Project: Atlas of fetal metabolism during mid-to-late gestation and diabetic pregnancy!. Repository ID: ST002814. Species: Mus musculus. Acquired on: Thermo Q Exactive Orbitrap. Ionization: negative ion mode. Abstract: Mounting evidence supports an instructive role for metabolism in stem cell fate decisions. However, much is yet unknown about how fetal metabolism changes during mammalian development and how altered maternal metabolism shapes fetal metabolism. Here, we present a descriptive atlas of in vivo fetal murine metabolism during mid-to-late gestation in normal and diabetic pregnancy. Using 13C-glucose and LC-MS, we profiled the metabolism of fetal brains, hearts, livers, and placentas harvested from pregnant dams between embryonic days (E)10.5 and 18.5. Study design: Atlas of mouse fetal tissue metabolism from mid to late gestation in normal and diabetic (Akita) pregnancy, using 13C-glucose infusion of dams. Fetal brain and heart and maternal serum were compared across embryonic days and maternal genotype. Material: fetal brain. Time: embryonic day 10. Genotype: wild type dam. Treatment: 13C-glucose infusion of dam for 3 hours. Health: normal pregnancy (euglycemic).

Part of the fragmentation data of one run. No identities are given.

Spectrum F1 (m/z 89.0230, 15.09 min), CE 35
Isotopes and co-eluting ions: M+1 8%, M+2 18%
59.013 = 3 / 71.012 = 3 / 73.010 = 5 / 89.023 = 100

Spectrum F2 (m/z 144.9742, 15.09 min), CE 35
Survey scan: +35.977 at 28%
56.994 = 100 / 60.992 = 9 / 74.963 = 4 / 83.049 = 12 / 99.042 = 5 / 100.087 = 4 / 100.984 = 16 / 101.060 = 14 / 116.056 = 4

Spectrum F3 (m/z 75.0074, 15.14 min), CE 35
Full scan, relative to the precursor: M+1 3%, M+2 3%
50.679 = 2 / 54.240 = 2 / 72.418 = 3 / 73.028 = 4 / 75.007 = 100

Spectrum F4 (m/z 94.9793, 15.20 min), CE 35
76.969 = 100 / 94.979 = 69

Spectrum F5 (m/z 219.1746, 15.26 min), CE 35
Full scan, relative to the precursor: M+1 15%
78.958 = 1 / 219.175 = 100

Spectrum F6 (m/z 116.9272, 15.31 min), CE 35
59.013 = 2 / 60.992 = 16 / 72.968 = 6 / 73.028 = 8 / 74.992 = 3 / 90.970 = 1 / 99.007 = 1 / 99.924 = 14 / 116.927 = 100

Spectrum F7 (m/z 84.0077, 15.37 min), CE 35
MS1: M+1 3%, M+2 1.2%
56.209 = 78 / 59.065 = 78 / 59.230 = 80 / 69.535 = 90 / 75.556 = 86 / 81.832 = 100

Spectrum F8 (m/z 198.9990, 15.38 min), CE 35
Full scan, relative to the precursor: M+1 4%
58.993 = 22 / 68.994 = 28 / 128.996 = 100 / 146.986 = 15 / 154.958 = 8 / 172.976 = 5 / 176.942 = 6

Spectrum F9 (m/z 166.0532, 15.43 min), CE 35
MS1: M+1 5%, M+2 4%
60.992 = 3 / 68.994 = 14 / 79.956 = 33 / 80.964 = 3 / 122.966 = 9 / 140.977 = 4 / 166.053 = 100

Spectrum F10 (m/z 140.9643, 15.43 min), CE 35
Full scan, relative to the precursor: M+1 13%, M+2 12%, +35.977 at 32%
74.992 = 100 / 75.993 = 8

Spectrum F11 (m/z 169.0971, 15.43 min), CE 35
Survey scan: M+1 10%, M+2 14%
55.973 = 6 / 71.012 = 6 / 71.061 = 6 / 125.096 = 19 / 169.097 = 100

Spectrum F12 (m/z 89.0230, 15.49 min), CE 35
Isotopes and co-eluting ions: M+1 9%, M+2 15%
52.969 = 5 / 59.012 = 23 / 72.992 = 7 / 74.989 = 100 / 75.961 = 9

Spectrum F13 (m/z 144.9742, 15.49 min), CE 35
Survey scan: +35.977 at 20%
56.994 = 100 / 60.992 = 15 / 83.049 = 10 / 98.987 = 4 / 100.984 = 13 / 101.059 = 8

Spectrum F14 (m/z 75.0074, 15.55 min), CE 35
53.693 = 3 / 57.190 = 2 / 62.480 = 2 / 72.992 = 3 / 75.007 = 100

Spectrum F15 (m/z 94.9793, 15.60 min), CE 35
76.969 = 100 / 94.979 = 72

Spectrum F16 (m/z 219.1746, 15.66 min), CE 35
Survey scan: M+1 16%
219.097 = 1 / 219.140 = 1 / 219.175 = 100 / 219.219 = 1 / 219.264 = 1

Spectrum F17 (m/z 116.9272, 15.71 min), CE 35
59.012 = 1 / 60.992 = 30 / 72.968 = 13 / 73.028 = 13 / 74.992 = 4 / 90.970 = 2 / 99.924 = 15 / 111.849 = 1 / 116.927 = 100

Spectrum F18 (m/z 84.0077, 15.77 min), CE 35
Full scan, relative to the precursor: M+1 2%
67.376 = 99 / 72.624 = 100

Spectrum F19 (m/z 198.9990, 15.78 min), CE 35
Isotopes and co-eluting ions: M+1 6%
58.992 = 20 / 68.994 = 28 / 128.996 = 100 / 146.987 = 16 / 154.958 = 8 / 176.941 = 6

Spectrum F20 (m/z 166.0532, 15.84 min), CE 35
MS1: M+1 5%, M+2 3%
60.992 = 5 / 68.994 = 18 / 79.956 = 36 / 80.964 = 3 / 122.966 = 20 / 140.977 = 11 / 166.053 = 100

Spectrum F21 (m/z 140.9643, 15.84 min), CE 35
56.994 = 4 / 74.992 = 100 / 75.993 = 8

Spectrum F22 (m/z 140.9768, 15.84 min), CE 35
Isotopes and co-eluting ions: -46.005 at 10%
74.992 = 100 / 75.993 = 6

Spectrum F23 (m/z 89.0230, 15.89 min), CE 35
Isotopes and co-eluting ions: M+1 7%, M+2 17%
71.012 = 4 / 77.876 = 3 / 89.023 = 100

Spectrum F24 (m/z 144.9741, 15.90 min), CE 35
56.994 = 100 / 60.992 = 13 / 99.041 = 4 / 100.984 = 21 / 101.060 = 6

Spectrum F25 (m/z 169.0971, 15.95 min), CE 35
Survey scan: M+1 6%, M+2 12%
71.012 = 6 / 85.085 = 5 / 125.096 = 10 / 169.097 = 100

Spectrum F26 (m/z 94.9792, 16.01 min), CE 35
76.969 = 100 / 94.979 = 68

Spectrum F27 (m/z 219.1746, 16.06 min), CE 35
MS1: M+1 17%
219.079 = 1 / 219.140 = 1 / 219.150 = 1 / 219.175 = 100 / 219.219 = 1 / 219.259 = 1

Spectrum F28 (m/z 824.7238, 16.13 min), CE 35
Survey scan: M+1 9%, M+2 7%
139.031 = 19 / 143.909 = 17 / 172.121 = 17 / 212.007 = 19 / 230.177 = 18 / 278.871 = 21 / 288.024 = 19 / 612.796 = 100 / 718.759 = 37

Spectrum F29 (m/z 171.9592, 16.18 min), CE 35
65.995 = 58 / 73.014 = 8 / 111.080 = 13 / 154.946 = 100 / 154.959 = 41

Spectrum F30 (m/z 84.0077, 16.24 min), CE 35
50.253 = 75 / 58.813 = 81 / 74.485 = 80 / 81.126 = 100

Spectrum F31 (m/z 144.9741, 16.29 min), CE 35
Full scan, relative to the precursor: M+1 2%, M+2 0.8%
56.994 = 100 / 60.992 = 14 / 100.984 = 17

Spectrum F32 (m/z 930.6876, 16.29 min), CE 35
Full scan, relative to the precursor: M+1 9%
130.154 = 11 / 152.093 = 12 / 164.155 = 14 / 188.940 = 14 / 523.578 = 13 / 612.798 = 45 / 718.759 = 100 / 824.723 = 24

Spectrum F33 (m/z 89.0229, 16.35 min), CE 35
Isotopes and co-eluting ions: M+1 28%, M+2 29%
67.373 = 3 / 75.286 = 3 / 76.384 = 3 / 79.307 = 3 / 89.023 = 100

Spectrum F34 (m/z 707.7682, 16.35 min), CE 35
92.918 = 55 / 188.938 = 95 / 215.876 = 67 / 243.016 = 66 / 294.900 = 65 / 298.757 = 59 / 562.382 = 66 / 592.775 = 64 / 612.787 = 100

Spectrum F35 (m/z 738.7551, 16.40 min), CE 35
56.994 = 19 / 60.992 = 28 / 188.924 = 21 / 188.938 = 100 / 194.798 = 21 / 256.911 = 21 / 277.950 = 22 / 294.899 = 29 / 400.866 = 70 / 421.976 = 22 / 486.175 = 21 / 496.222 = 22 / 555.468 = 19 / 587.056 = 23 / 612.795 = 46 / 612.895 = 23

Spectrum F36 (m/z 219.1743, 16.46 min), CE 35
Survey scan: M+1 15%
219.090 = 1 / 219.139 = 2 / 219.175 = 100 / 219.221 = 1 / 219.250 = 1 / 219.272 = 1

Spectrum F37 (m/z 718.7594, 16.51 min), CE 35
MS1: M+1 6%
56.994 = 6 / 188.938 = 43 / 206.949 = 16 / 294.903 = 13 / 312.912 = 7 / 400.867 = 88 / 506.831 = 100 / 506.904 = 7 / 559.815 = 6 / 612.796 = 44

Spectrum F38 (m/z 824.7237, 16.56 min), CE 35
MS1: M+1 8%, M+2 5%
68.090 = 5 / 188.939 = 10 / 400.866 = 19 / 506.832 = 33 / 612.795 = 100 / 648.734 = 5 / 718.758 = 23

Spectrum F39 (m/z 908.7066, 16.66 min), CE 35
73.065 = 11 / 74.005 = 11 / 274.990 = 14 / 279.751 = 13 / 295.008 = 11 / 328.002 = 12 / 372.742 = 12 / 400.865 = 23 / 612.794 = 50 / 666.792 = 14 / 705.156 = 14 / 718.762 = 100 / 770.730 = 14 / 782.060 = 13 / 824.572 = 12 / 824.728 = 49 / 882.548 = 13

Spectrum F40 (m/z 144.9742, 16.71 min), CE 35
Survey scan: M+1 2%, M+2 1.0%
56.994 = 100 / 60.992 = 14 / 100.984 = 18
